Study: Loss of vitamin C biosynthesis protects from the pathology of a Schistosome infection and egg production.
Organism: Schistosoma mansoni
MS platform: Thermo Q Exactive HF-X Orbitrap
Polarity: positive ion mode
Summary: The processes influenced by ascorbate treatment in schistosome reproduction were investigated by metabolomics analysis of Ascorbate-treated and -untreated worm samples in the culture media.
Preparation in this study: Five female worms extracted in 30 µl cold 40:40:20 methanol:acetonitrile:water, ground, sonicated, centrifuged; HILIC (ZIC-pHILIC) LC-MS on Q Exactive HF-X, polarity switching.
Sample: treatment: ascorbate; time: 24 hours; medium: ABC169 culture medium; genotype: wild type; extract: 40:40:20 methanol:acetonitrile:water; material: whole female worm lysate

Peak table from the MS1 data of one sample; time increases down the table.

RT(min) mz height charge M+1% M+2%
8.13 178.122 1.0e5 - - -
8.13 77.866 9.3e4 - - -
8.15 342.139 4.7e5 - - -
8.15 179.048 3.6e5 - - -
8.15 259.092 3.6e5 - - -
8.15 308.100 3.5e5 - - -
8.15 225.414 2.6e5 - - -
8.15 420.162 1.9e5 - - -
8.15 163.061 1.9e5 - - -
8.15 270.147 1.7e5 - - -
8.15 77.022 1.1e5 - - -
8.17 148.063 8.6e5 - - -
8.17 100.021 3.1e5 - - -
8.17 425.043 2.9e5 - - -
8.17 490.175 2.6e5 - - -
8.17 162.021 2.3e5 - - -
8.17 810.133 1.9e5 - - -
8.17 472.250 1.8e5 - - -
8.17 130.086 1.8e5 - - -
8.17 423.164 1.7e5 - - -
8.17 175.071 1.3e5 - - -
8.17 206.991 1.2e5 - - -
8.17 142.032 9.9e4 - - -
8.17 456.201 9.7e4 - - -
8.18 148.094 8.9e5 - - -
8.18 148.056 8.3e5 - - -
8.18 233.058 4.6e5 - - -
8.18 331.110 3.3e5 - - -
8.18 329.192 2.6e5 - - -
8.18 148.066 2.2e5 - - -
8.18 950.589 2.2e5 - - -
8.18 335.063 2.1e5 - - -
8.18 212.087 1.8e5 - - -
8.18 77.021 1.8e5 - - -
8.18 148.073 1.7e5 - - -
8.18 76.021 1.4e5 - - -
8.18 519.177 1.2e5 - - -
8.18 82.052 1.2e5 - - -
8.20 707.219 1.1e6 1 25 11
8.20 244.165 9.7e5 - - -
8.20 306.129 6.5e5 - - -
8.20 170.092 6.2e5 - - -
8.20 171.076 5.3e5 - - -
8.20 715.205 3.3e5 1 37 -
8.20 473.234 2.6e5 - - -
8.20 504.178 2.5e5 - - -
8.20 782.567 2.3e5 - - -
8.20 419.314 2.2e5 - - -
8.20 328.111 2.0e5 - - -
8.20 412.111 2.0e5 - - -
8.20 147.113 1.8e5 - - -
8.20 534.139 1.7e5 - - -
8.20 372.100 1.6e5 - - -
8.20 391.192 1.3e5 - - -
8.20 347.084 1.3e5 - - -
8.20 464.122 1.2e5 - - -
8.20 468.255 1.1e5 - - -
8.20 194.154 9.0e4 - - -
8.20 239.094 8.1e4 - - -
8.22 84.081 5.6e5 - - -
8.22 352.054 3.8e5 - - -
8.22 301.186 2.4e5 - - -
8.22 149.057 2.3e5 - - -
8.22 84.030 2.3e5 - - -
8.22 291.064 2.1e5 - - -
8.22 368.028 2.1e5 - - -
8.22 731.179 1.8e5 - - -
8.22 344.085 1.8e5 - - -
8.22 208.169 1.6e5 - - -
8.22 249.163 1.5e5 - - -
8.22 74.097 1.5e5 - - -
8.22 131.034 1.5e5 - - -
8.22 147.587 1.5e5 - - -
8.22 192.024 1.2e5 - - -
8.22 227.102 1.2e5 - - -
8.22 919.207 9.7e4 - - -
8.24 249.107 8.0e5 - - -
8.24 207.998 1.7e5 - - -
8.24 274.103 9.7e4 - - -
8.24 214.099 9.3e4 - - -
8.24 140.002 8.2e4 - - -
8.24 139.050 6.3e4 - - -
8.26 374.036 2.0e5 - - -
8.26 707.823 1.9e5 - - -
8.26 84.030 1.3e5 - - -
8.26 568.183 1.1e5 - - -
8.28 331.095 2.9e5 - - -
8.28 198.076 1.1e5 - - -
8.30 303.177 1.0e6 - - -
8.30 347.167 1.5e5 - - -
8.30 245.076 1.1e5 - - -
8.30 295.095 7.3e4 - - -
8.32 88.076 1.7e6 1 5 -
8.32 156.079 1.3e5 - - -
8.32 286.150 1.3e5 - - -
8.32 127.086 1.1e5 - - -
8.32 257.149 5.4e4 - - -
8.36 262.150 1.7e6 1 8 -
8.36 298.096 7.5e5 1 14 -
8.36 88.039 7.2e5 - - -
8.36 72.081 3.5e5 - - -
8.36 178.008 1.3e5 - - -
8.36 372.186 1.1e5 - - -
8.36 423.164 9.7e4 - - -
8.36 111.091 9.2e4 - - -
8.36 201.036 6.9e4 - - -
8.36 148.079 6.7e4 - - -
8.36 708.325 6.6e4 - - -
8.36 194.081 6.3e4 - - -
8.36 336.138 6.3e4 - - -
8.36 99.785 4.9e4 - - -
8.37 289.161 6.9e5 - - -
8.37 212.087 3.7e5 - - -
8.37 638.211 3.1e5 1 31 -
8.37 74.024 2.0e5 - - -
8.37 72.081 1.1e5 - - -
8.37 277.139 1.1e5 - - -
8.37 96.063 1.1e5 - - -
8.37 264.039 9.1e4 - - -
8.37 715.163 7.0e4 - - -
8.39 511.095 3.0e5 - - -
8.39 378.070 8.4e4 - - -
8.39 761.586 7.2e4 - - -
8.41 201.087 9.8e5 - - -
8.41 950.713 1.6e5 - - -
8.41 474.172 1.3e5 - - -
8.41 273.118 1.1e5 - - -
8.41 193.133 6.7e4 - - -
8.43 401.149 1.3e5 - - -
8.43 326.115 1.0e5 - - -
8.43 804.054 9.8e4 2 117 -
8.43 116.094 6.0e4 - - -
8.43 111.044 5.2e4 - - -
8.45 234.144 1.8e6 - - -
8.45 259.092 2.8e5 - - -
8.45 328.124 2.8e5 - - -
8.45 505.174 1.5e5 - - -
8.45 742.854 1.2e5 - - -
8.45 168.067 8.9e4 - - -
8.45 213.123 8.9e4 - - -
8.45 313.174 6.4e4 - - -
8.45 182.081 5.9e4 - - -
8.47 205.082 1.2e6 1 8 -
8.47 731.362 7.1e5 2 86 -
8.47 333.168 1.1e5 - - -
8.47 549.138 6.0e4 - - -
8.49 261.155 9.0e5 - - -
8.49 372.070 1.8e5 - - -
8.49 125.107 8.8e4 - - -
8.49 128.107 6.1e4 - - -
8.51 331.044 7.3e5 - - -
8.51 187.071 9.4e4 - - -
8.53 312.177 3.1e5 - - -
8.53 730.235 2.7e5 - - -
8.53 919.069 1.9e5 - - -
8.53 156.079 1.4e5 - - -
8.53 510.160 1.1e5 - - -
8.53 762.276 1.1e5 - - -
8.53 835.211 1.0e5 - - -
8.53 264.089 8.3e4 - - -
8.53 170.128 7.5e4 - - -
8.53 301.149 5.6e4 - - -
8.55 285.118 6.3e5 1 17 -
8.55 241.078 2.7e5 - - -
8.55 293.097 2.4e5 - - -
8.55 742.354 2.0e5 - - -
8.55 257.053 1.9e5 - - -
8.55 278.986 1.9e5 - - -
8.55 157.073 1.7e5 - - -
8.55 263.012 1.6e5 - - -
8.55 220.100 1.5e5 - - -
8.55 258.144 1.5e5 - - -
8.55 227.063 1.2e5 - - -
8.55 118.111 9.9e4 - - -
8.55 421.171 9.3e4 - - -
8.55 156.065 7.4e4 - - -
8.55 107.060 7.1e4 - - -
8.55 148.079 7.1e4 - - -
8.57 249.107 1.4e6 - - -
8.57 271.089 2.6e5 - - -
8.57 279.154 2.3e5 - - -
8.57 804.183 1.9e5 - - -
8.57 714.942 1.9e5 - - -
8.57 305.164 1.6e5 - - -
8.57 120.080 1.5e5 - - -
8.57 472.155 1.1e5 - - -
8.57 746.210 7.8e4 - - -
8.57 122.056 6.0e4 - - -
8.57 156.592 5.7e4 - - -
8.57 118.083 5.7e4 - - -
8.59 271.103 5.6e5 - - -
8.59 284.171 4.9e5 - - -
8.59 231.097 2.6e5 - - -
8.59 261.087 1.8e5 - - -
8.59 358.134 1.4e5 - - -
8.59 731.179 1.3e5 - - -
8.59 385.145 9.5e4 - - -
8.59 324.045 8.9e4 - - -
8.59 431.084 8.4e4 - - -
8.60 290.145 1.1e6 1 13 -
